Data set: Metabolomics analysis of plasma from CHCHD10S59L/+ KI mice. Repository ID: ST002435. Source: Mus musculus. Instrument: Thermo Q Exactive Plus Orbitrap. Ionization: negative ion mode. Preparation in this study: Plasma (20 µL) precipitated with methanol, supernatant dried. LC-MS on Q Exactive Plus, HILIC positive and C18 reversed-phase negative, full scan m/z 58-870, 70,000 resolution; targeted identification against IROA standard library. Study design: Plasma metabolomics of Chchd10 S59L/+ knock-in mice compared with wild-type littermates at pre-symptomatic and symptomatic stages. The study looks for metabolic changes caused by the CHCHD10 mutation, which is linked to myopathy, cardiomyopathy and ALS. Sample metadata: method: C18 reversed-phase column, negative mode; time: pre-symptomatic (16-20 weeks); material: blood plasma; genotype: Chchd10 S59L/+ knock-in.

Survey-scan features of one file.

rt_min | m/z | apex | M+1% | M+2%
2.04 | 114.933 | 6.2e5 | - | -
2.04 | 61.987 | 2.8e5 | - | -
2.05 | 237.934 | 3.7e5 | - | -
2.05 | 232.998 | 2.4e5 | - | -
2.05 | 156.894 | 1.4e5 | - | -
2.06 | 171.027 | 2.5e5 | - | -
2.06 | 245.983 | 2.2e5 | - | -
2.06 | 259.999 | 4.2e5 | - | -
2.06 | 259.963 | 1.7e5 | - | -
2.06 | 364.890 | 1.5e5 | - | -
2.07 | 229.902 | 7.1e5 | - | -
2.07 | 143.034 | 2.1e5 | - | -
2.07 | 222.989 | 2.0e5 | - | -
2.07 | 202.965 | 1.5e5 | - | -
2.08 | 221.066 | 2.2e5 | - | -
2.08 | 147.065 | 2.0e5 | - | -
2.10 | 253.093 | 2.2e5 | - | -
2.12 | 347.040 | 3.6e5 | - | -
2.16 | 98.963 | 3.9e5 | - | -
2.16 | 287.053 | 1.9e5 | - | -
2.16 | 160.892 | 1.5e5 | - | -
2.16 | 231.854 | 1.5e5 | - | -
2.19 | 75.007 | 1.0e6 | - | -
2.19 | 113.988 | 1.5e5 | - | -
2.20 | 239.903 | 4.5e5 | - | -
2.20 | 261.851 | 3.2e5 | - | -
2.20 | 99.924 | 4.8e5 | - | -
2.20 | 180.912 | 2.2e5 | - | -
2.20 | 237.888 | 1.8e5 | - | -
2.21 | 251.864 | 1.5e5 | - | -
2.21 | 213.888 | 5.9e5 | - | -
2.21 | 215.886 | 2.8e5 | - | -
2.21 | 159.893 | 1.6e5 | - | -
2.24 | 98.963 | 4.6e5 | - | -
2.24 | 358.811 | 2.6e5 | - | -
2.25 | 114.933 | 5.9e5 | - | -
2.25 | 118.926 | 3.2e5 | - | -
2.25 | 61.987 | 2.7e5 | - | -
2.28 | 99.924 | 4.8e5 | - | -
2.28 | 118.926 | 3.2e5 | - | -
2.28 | 96.949 | 2.8e5 | - | -
2.28 | 133.050 | 1.5e5 | - | -
2.29 | 232.998 | 1.5e5 | - | -
2.30 | 253.919 | 5.4e5 | - | -
2.31 | 159.859 | 2.3e5 | - | -
2.31 | 61.987 | 3.0e5 | - | -
2.32 | 247.963 | 4.9e5 | - | -
2.32 | 222.989 | 2.3e5 | - | -
2.32 | 171.027 | 1.9e5 | - | -
2.32 | 259.999 | 1.7e5 | - | -
2.32 | 229.902 | 3.1e5 | - | -
2.32 | 227.905 | 5.3e5 | - | -
2.32 | 99.925 | 4.8e5 | - | -
2.34 | 122.893 | 4.4e5 | - | -
2.38 | 183.876 | 3.2e5 | - | -
2.38 | 173.045 | 1.5e5 | - | -
2.41 | 247.839 | 4.6e5 | - | -
2.41 | 239.887 | 1.9e5 | - | -
2.42 | 98.963 | 5.1e5 | - | -
2.42 | 309.870 | 1.4e5 | - | -
2.43 | 291.866 | 2.2e5 | - | -
2.45 | 97.958 | 4.8e5 | - | -
2.45 | 169.882 | 1.6e5 | - | -
2.47 | 99.925 | 4.9e5 | - | -
2.47 | 145.050 | 4.5e5 | 9 | -
2.49 | 159.029 | 5.1e5 | - | -
2.49 | 202.108 | 1.8e5 | - | -
2.50 | 226.918 | 2.1e5 | - | -
2.50 | 99.924 | 4.5e5 | - | -
2.50 | 216.909 | 1.7e5 | - | -
2.51 | 130.086 | 3.5e5 | - | -
2.52 | 292.141 | 4.8e5 | 14 | -
2.52 | 164.947 | 2.8e5 | - | -
2.55 | 273.073 | 3.2e5 | 16 | -
2.55 | 99.925 | 5.0e5 | - | -
2.56 | 227.067 | 5.4e5 | - | -
2.56 | 204.892 | 2.2e5 | - | -
2.64 | 61.987 | 2.3e5 | - | -
2.64 | 163.846 | 1.5e5 | - | -
2.65 | 103.039 | 8.8e5 | - | -
2.67 | 99.925 | 4.3e5 | - | -
2.67 | 90.026 | 3.5e5 | - | -
2.69 | 96.949 | 2.2e5 | - | -
2.70 | 118.926 | 2.9e5 | - | -
2.70 | 61.987 | 2.5e5 | - | -
2.72 | 114.933 | 4.8e5 | - | -
2.73 | 61.987 | 2.3e5 | - | -
2.74 | 103.039 | 6.4e5 | - | -
2.74 | 118.926 | 2.7e5 | - | -
2.76 | 103.039 | 6.1e5 | - | -
2.77 | 118.926 | 2.7e5 | - | -
2.77 | 111.008 | 1.7e5 | - | -
2.77 | 173.008 | 8.3e5 | 8 | -
2.78 | 180.033 | 1.5e5 | - | -
2.80 | 61.987 | 2.6e5 | - | -
2.80 | 114.933 | 5.5e5 | - | -
2.80 | 129.018 | 4.1e5 | - | -
2.82 | 147.065 | 2.0e5 | - | -
2.82 | 85.028 | 1.7e5 | - | -
2.85 | 99.925 | 4.6e5 | - | -
